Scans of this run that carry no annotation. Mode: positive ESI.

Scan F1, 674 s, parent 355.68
285.73 1.00, 337.04 0.84, 302.56 0.31, 342.52 0.22

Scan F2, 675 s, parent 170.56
152.74 1.00, 124.48 0.30, 134.77 0.27, 151.72 0.25, 138.91 0.13, 135.93 0.11, 156.62 0.10, 140.53 0.10, 110.88 0.09, 68.81 0.09, 96.78 0.06, 128.48 0.05, 143.07 0.05, 70.31 0.04, 155.55 0.04, 144.52 0.02

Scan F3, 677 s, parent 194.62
179.41 1.00, 194.93 0.47, 161.37 0.43, 147.52 0.33, 165.73 0.23, 180.51 0.16, 132.72 0.14, 148.25 0.11, 59.77 0.08, 105.43 0.07, 166.64 0.06, 162.61 0.04, 177.01 0.03, 150.68 0.03, 167.35 0.01

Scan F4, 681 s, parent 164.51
132.58 1.00, 149.77 0.52, 133.67 0.38, 164.66 0.26, 150.58 0.25, 131.56 0.23, 104.62 0.10, 147.85 0.08, 94.88 0.07, 149.03 0.07, 119.67 0.06, 120.80 0.06, 106.49 0.05, 134.87 0.05, 146.55 0.04, 136.76 0.03, 105.59 0.02

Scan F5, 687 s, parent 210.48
210.69 1.00, 140.90 0.85, 192.09 0.80, 174.74 0.79, 148.84 0.75, 192.81 0.61, 195.17 0.57, 179.40 0.55, 126.51 0.51, 163.70 0.43, 177.62 0.41, 108.71 0.24, 166.95 0.23, 152.66 0.22, 75.82 0.21, 180.49 0.17, 164.56 0.16, 183.14 0.12, 137.04 0.09

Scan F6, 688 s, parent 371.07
354.79 1.00, 258.49 0.22, 216.35 0.16, 279.34 0.16, 240.50 0.15, 334.71 0.12, 356.01 0.10, 361.48 0.09, 369.42 0.09, 276.09 0.08, 368.40 0.08, 284.64 0.06, 128.92 0.04, 324.26 0.04

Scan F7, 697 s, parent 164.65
132.62 1.00, 120.63 0.65, 150.39 0.61, 131.64 0.48, 164.75 0.24, 133.46 0.24, 91.91 0.15, 145.12 0.11, 104.59 0.08, 146.19 0.08, 147.66 0.06, 135.70 0.06, 148.73 0.02

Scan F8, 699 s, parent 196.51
163.59 1.00, 181.34 0.37, 196.52 0.24, 178.50 0.14, 160.81 0.07, 164.77 0.07, 181.97 0.04, 108.38 0.04, 94.94 0.03, 149.33 0.02, 112.55 0.02, 136.69 0.02, 104.13 0.02, 158.61 0.02

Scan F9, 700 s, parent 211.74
148.79 1.00, 211.88 0.49, 149.83 0.29, 111.56 0.22, 193.71 0.21, 196.55 0.16, 174.89 0.16, 165.93 0.13, 179.16 0.11, 147.45 0.08, 72.97 0.08, 151.02 0.04, 176.78 0.03

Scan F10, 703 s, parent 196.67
163.60 1.00, 181.13 0.65, 178.78 0.38, 196.87 0.27, 164.57 0.12, 195.14 0.12, 182.32 0.11, 112.75 0.07, 150.79 0.07, 177.90 0.07, 179.95 0.07, 168.85 0.06, 139.85 0.03, 152.49 0.03, 142.80 0.01

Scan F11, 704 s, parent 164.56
132.66 1.00, 150.46 0.87, 149.42 0.67, 133.58 0.53, 164.86 0.46, 104.82 0.28, 135.90 0.25, 131.60 0.24, 106.47 0.20, 90.60 0.18, 146.61 0.16, 120.35 0.15, 134.59 0.14, 96.60 0.14, 145.84 0.12, 102.76 0.10, 130.56 0.10, 103.45 0.08

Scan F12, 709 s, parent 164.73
150.49 1.00, 132.61 0.61, 164.93 0.29, 149.72 0.14, 138.45 0.10, 145.87 0.09, 136.87 0.09, 102.84 0.07, 122.71 0.07, 106.45 0.05, 141.83 0.02

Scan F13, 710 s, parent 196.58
163.65 1.00, 181.38 0.76, 196.76 0.44, 164.88 0.25, 178.76 0.15, 177.87 0.14, 152.45 0.13, 162.83 0.12, 159.77 0.09, 182.51 0.02

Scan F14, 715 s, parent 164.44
150.51 1.00, 131.66 0.94, 132.56 0.54, 133.60 0.46, 164.69 0.34, 149.41 0.33, 138.48 0.25, 117.50 0.13, 101.68 0.11, 118.50 0.10, 146.63 0.10, 59.34 0.09, 120.54 0.08, 107.63 0.08, 104.66 0.07, 136.95 0.07

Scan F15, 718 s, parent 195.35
162.64 1.00, 177.72 0.62, 180.22 0.49, 176.60 0.26, 166.76 0.23, 106.15 0.20, 195.68 0.08, 94.72 0.08, 181.06 0.05

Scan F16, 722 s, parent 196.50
163.59 1.00, 181.27 0.52, 164.62 0.11, 168.73 0.08, 177.56 0.07, 160.73 0.07, 112.57 0.07, 178.97 0.05, 162.57 0.05, 152.67 0.03, 166.86 0.03, 150.99 0.02

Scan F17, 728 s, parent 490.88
266.59 1.00, 378.59 0.79, 484.41 0.26, 454.67 0.25, 473.06 0.20, 409.20 0.16, 298.02 0.16, 490.86 0.09, 406.47 0.09, 182.97 0.06, 373.43 0.05, 379.91 0.05, 410.51 0.04

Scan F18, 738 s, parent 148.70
116.48 1.00, 134.47 0.25, 148.70 0.24, 132.54 0.06, 133.54 0.05, 72.71 0.04, 129.86 0.03, 127.05 0.03, 101.63 0.03, 86.49 0.02

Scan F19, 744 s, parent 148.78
116.41 1.00, 134.47 0.40, 148.76 0.39, 133.53 0.07, 84.82 0.03, 121.07 0.03, 147.02 0.01

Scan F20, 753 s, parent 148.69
116.48 1.00, 134.46 0.40, 148.85 0.26, 130.74 0.11, 102.72 0.04, 145.58 0.03, 139.55 0.03, 128.38 0.03, 72.68 0.02, 135.76 0.02, 138.21 0.01, 120.75 0.01, 129.84 0.01, 115.51 0.01

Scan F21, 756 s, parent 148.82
116.52 1.00, 148.92 0.38, 134.44 0.37, 130.83 0.08, 120.57 0.06, 129.75 0.06, 58.55 0.06, 104.78 0.05, 135.36 0.04, 124.76 0.02, 121.59 0.02

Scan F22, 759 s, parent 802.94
412.70 1.00, 784.83 0.38, 740.18 0.27, 787.68 0.24, 427.77 0.04

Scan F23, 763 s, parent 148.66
116.56 1.00, 134.55 0.31, 148.78 0.27, 133.74 0.17, 120.79 0.08, 101.93 0.05, 89.74 0.05, 87.66 0.03, 130.50 0.03, 103.84 0.02, 115.57 0.02, 131.78 0.02

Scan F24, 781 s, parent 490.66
378.59 1.00, 266.68 0.37, 265.89 0.16, 440.39 0.16, 395.25 0.11, 396.03 0.09, 480.26 0.08, 409.75 0.07, 284.00 0.07, 426.62 0.06, 264.77 0.04, 461.84 0.03, 443.77 0.03, 473.14 0.02

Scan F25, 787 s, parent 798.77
607.31 1.00, 683.49 0.85, 384.97 0.67, 780.89 0.45, 776.35 0.41, 774.52 0.39, 588.47 0.39, 754.00 0.38, 761.92 0.27, 756.28 0.14

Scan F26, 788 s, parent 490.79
378.72 1.00, 266.59 0.37, 284.58 0.33, 378.05 0.30, 265.01 0.23, 454.74 0.20, 395.37 0.12, 410.21 0.11, 473.02 0.10, 481.76 0.08, 407.25 0.07, 280.35 0.06, 181.60 0.05, 463.96 0.03, 471.34 0.03, 394.24 0.02, 379.47 0.02, 360.52 0.02, 361.30 0.01

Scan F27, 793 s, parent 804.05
412.94 1.00, 772.34 0.26, 804.18 0.10, 770.63 0.09, 732.09 0.07, 758.51 0.06, 646.99 0.06, 448.79 0.04, 413.79 0.03

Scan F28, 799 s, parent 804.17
412.97 1.00, 788.12 0.15, 775.23 0.09, 744.36 0.08, 773.04 0.08, 763.14 0.04, 695.62 0.04, 655.29 0.03, 741.21 0.03

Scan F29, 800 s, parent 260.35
213.46 1.00, 232.13 0.37, 242.68 0.36, 154.70 0.34, 116.76 0.30, 246.32 0.23, 146.76 0.19, 182.67 0.16, 260.64 0.15, 241.84 0.13, 224.62 0.12, 142.89 0.08, 196.86 0.07, 245.65 0.06, 218.66 0.05, 170.58 0.04

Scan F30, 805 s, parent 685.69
429.72 1.00, 428.63 0.73, 675.76 0.70, 360.32 0.43, 683.79 0.43, 285.63 0.42, 356.00 0.32, 372.78 0.32, 218.20 0.28, 654.33 0.27, 431.00 0.20, 685.42 0.20, 359.52 0.18, 358.68 0.14, 226.45 0.14, 357.72 0.11, 668.07 0.10, 341.86 0.09, 489.92 0.07, 388.54 0.07, 356.76 0.06, 456.00 0.05, 653.36 0.05, 386.04 0.05, 294.96 0.04, 445.74 0.04, 639.22 0.02

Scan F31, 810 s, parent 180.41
162.76 1.00, 148.73 0.17, 165.38 0.14, 133.84 0.14, 122.72 0.09, 151.58 0.09, 180.58 0.09, 117.58 0.07, 96.47 0.07, 161.06 0.06, 147.76 0.05, 118.87 0.05, 149.43 0.03

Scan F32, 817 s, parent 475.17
380.17 1.00, 475.08 0.98, 352.32 0.97, 362.66 0.82, 334.66 0.64, 377.80 0.38, 338.87 0.37, 353.29 0.32, 393.69 0.31, 351.66 0.29, 363.53 0.19, 350.72 0.17, 460.58 0.15, 348.92 0.13, 348.17 0.13, 316.77 0.13, 456.93 0.11, 366.78 0.11, 311.81 0.07, 332.85 0.07, 415.11 0.06, 341.66 0.06, 394.55 0.04, 457.93 0.04

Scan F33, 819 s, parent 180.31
162.77 1.00, 161.96 0.31, 180.63 0.30, 152.90 0.20, 119.57 0.16, 107.01 0.12, 105.02 0.07, 169.91 0.07, 165.63 0.05, 166.56 0.03

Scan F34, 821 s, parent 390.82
148.86 1.00, 278.65 0.73, 166.65 0.53, 260.37 0.27, 112.54 0.06, 259.16 0.04, 375.44 0.02, 379.79 0.01, 277.63 0.01, 162.82 0.01, 330.69 0.01

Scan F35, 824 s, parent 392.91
279.71 1.00, 148.87 0.75, 149.86 0.45, 278.71 0.39, 260.99 0.34, 166.61 0.32, 167.69 0.20, 260.06 0.18, 261.93 0.17, 150.74 0.09, 280.39 0.08, 168.65 0.06, 374.45 0.05, 162.70 0.05, 113.49 0.05, 340.48 0.04, 383.94 0.04, 112.40 0.04, 163.53 0.04, 364.95 0.03, 258.54 0.03, 392.93 0.03, 180.57 0.03, 335.74 0.02, 123.78 0.02, 293.84 0.02, 133.81 0.02, 277.48 0.01

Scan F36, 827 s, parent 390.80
148.86 1.00, 278.61 0.80, 166.60 0.52, 260.31 0.21, 112.56 0.04, 180.69 0.03, 162.88 0.01

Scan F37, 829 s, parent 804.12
412.92 1.00, 771.46 0.29, 740.89 0.12, 645.82 0.05, 250.59 0.04, 649.06 0.02, 414.00 0.02

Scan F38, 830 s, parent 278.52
278.79 1.00, 166.61 0.78, 186.28 0.38, 204.61 0.37, 158.74 0.32, 245.73 0.24, 148.56 0.23, 197.86 0.22, 218.83 0.18, 263.27 0.16, 270.23 0.15, 203.85 0.14, 232.88 0.13, 135.93 0.11, 228.50 0.09, 222.53 0.08

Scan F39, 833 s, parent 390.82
148.85 1.00, 278.59 0.83, 166.67 0.45, 260.31 0.18, 112.58 0.04, 165.77 0.03, 150.38 0.01, 259.46 0.01, 111.62 0.01, 147.85 0.01, 180.81 0.01

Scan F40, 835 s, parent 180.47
162.59 1.00, 165.41 0.12, 161.89 0.09, 123.03 0.08, 120.98 0.08, 115.36 0.05, 152.52 0.05, 164.11 0.03

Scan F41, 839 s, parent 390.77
148.87 1.00, 278.59 0.80, 166.65 0.47, 260.48 0.11, 259.81 0.07, 112.45 0.05, 258.86 0.03, 148.20 0.02, 162.84 0.01, 165.19 0.01

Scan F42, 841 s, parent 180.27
162.75 1.00, 180.54 0.13, 165.99 0.11, 147.92 0.10, 152.71 0.09, 110.81 0.08, 115.53 0.08, 122.62 0.05, 178.23 0.05, 168.43 0.04, 133.64 0.03, 166.81 0.03

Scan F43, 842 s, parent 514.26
441.36 1.00, 499.33 0.97, 417.98 0.60, 496.14 0.48, 514.10 0.48, 405.57 0.47, 481.82 0.47, 428.14 0.40, 468.10 0.34, 478.70 0.28, 228.92 0.27, 500.97 0.26, 296.94 0.24, 483.35 0.20, 186.63 0.18, 467.25 0.17, 366.93 0.14, 369.99 0.12, 367.66 0.11, 219.72 0.11, 328.82 0.10, 468.95 0.10, 362.93 0.09, 477.47 0.08, 475.00 0.06, 427.40 0.05

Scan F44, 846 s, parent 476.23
475.97 1.00, 352.75 0.41, 363.89 0.37, 362.78 0.26, 353.41 0.25, 381.23 0.19, 204.97 0.17, 335.72 0.15, 380.33 0.15, 339.10 0.14, 317.58 0.11, 425.85 0.10, 456.98 0.10, 334.61 0.10, 459.09 0.04

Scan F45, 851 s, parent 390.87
148.87 1.00, 278.62 0.75, 166.66 0.45, 260.50 0.11, 259.64 0.07, 112.64 0.04, 277.69 0.04, 165.94 0.03, 162.81 0.02, 376.53 0.01, 120.93 0.01

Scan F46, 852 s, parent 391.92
278.60 1.00, 148.88 0.93, 166.63 0.46, 260.41 0.41, 112.45 0.07, 259.66 0.06, 279.62 0.05, 149.86 0.03, 258.96 0.03, 180.55 0.02, 277.71 0.02, 375.32 0.02, 121.04 0.02, 199.50 0.01

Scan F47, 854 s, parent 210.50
148.85 1.00, 210.23 0.35, 192.70 0.28, 154.51 0.18, 140.67 0.16, 175.28 0.14, 166.92 0.13, 196.09 0.12, 195.40 0.11, 90.45 0.06, 148.17 0.05, 177.80 0.04, 196.73 0.02

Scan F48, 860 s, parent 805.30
414.26 1.00, 413.04 0.66, 772.70 0.65, 720.57 0.50, 736.38 0.38, 795.04 0.33, 624.20 0.20, 622.62 0.19, 353.64 0.15, 758.78 0.07, 594.53 0.07

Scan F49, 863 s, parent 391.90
278.64 1.00, 148.89 0.87, 260.31 0.45, 166.61 0.45, 112.35 0.06, 279.77 0.06, 167.48 0.03, 149.72 0.03, 277.68 0.03, 148.29 0.03, 255.98 0.03, 259.10 0.02, 261.45 0.02, 180.72 0.02, 391.64 0.02, 258.01 0.01

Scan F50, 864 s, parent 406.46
346.75 1.00, 360.62 0.96, 224.72 0.64, 388.47 0.40, 336.70 0.38, 341.89 0.26, 286.70 0.24, 373.67 0.23, 391.57 0.17, 406.42 0.15, 320.93 0.09, 393.83 0.08, 366.11 0.07, 335.04 0.06, 386.73 0.05

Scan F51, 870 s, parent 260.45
98.94 1.00, 246.40 0.65, 214.77 0.54, 80.88 0.37, 241.96 0.27, 242.88 0.24, 245.07 0.17, 231.32 0.16, 221.72 0.16, 260.58 0.15, 147.89 0.13, 217.83 0.12, 171.77 0.07

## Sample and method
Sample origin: Pseudomonas aeruginosa
Mass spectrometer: LCQ Advantage
Study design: Pseudomonas aeruginosa PA14 was grown with or without the bile acid taurolithocholic acid (TLCA) to see how it alters specialized metabolism. Extracts were separated into fractions A-G and analysed by tandem MS, with media-only and media plus TLCA controls.
Run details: strain: PA14; treatment: untreated
Study: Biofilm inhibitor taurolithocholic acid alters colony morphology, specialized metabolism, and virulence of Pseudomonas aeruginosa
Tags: Bile acids, biofilms, taurolithocholic acid
MassIVE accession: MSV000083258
